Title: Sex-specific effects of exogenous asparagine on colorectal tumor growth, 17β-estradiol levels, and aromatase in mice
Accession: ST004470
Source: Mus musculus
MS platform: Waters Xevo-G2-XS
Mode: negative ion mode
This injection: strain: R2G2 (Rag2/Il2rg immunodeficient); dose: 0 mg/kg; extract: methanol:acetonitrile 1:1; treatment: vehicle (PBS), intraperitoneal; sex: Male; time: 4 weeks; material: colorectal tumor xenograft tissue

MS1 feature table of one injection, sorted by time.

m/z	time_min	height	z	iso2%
265.143	0.66	4.5e3	-	-
818.753	0.66	3.3e3	1	-
928.864	0.66	2.8e3	1	-
218.053	0.66	2.6e3	-	-
627.436	0.66	1.8e3	-	-
925.840	0.66	9.8e2	-	-
816.740	0.66	3.7e3	1	-
258.238	0.66	3.4e3	-	-
926.850	0.66	2.6e3	1	-
930.880	0.66	2.1e3	1	-
820.767	0.66	1.9e3	-	-
603.431	0.66	1.3e3	-	-
226.028	0.66	1.2e3	-	-
385.150	0.66	1.2e3	-	-
567.532	0.66	9.5e2	-	-
461.264	0.67	7.1e3	-	-
581.451	0.67	6.6e3	-	-
647.461	0.67	4.0e3	1	-
742.532	0.67	3.0e3	-	-
463.280	0.67	2.6e3	-	-
669.562	0.67	2.2e3	-	-
189.032	0.67	2.2e3	-	-
135.018	0.67	2.2e3	-	-
236.059	0.67	2.1e3	-	-
348.220	0.67	1.6e3	-	-
412.210	0.67	1.6e3	-	-
275.199	0.67	1.5e3	-	-
209.069	0.67	1.5e3	-	-
409.185	0.67	1.4e3	-	-
904.858	0.67	1.2e3	-	-
900.834	0.67	1.2e3	-	-
873.753	0.67	1.0e3	-	-
537.485	0.67	7.8e3	1	-
557.451	0.67	6.8e3	1	-
533.454	0.67	5.7e3	1	-
230.054	0.67	5.1e3	-	-
511.470	0.67	4.4e3	1	-
509.455	0.67	4.1e3	1	-
429.264	0.67	3.2e3	-	-
539.501	0.67	2.4e3	-	-
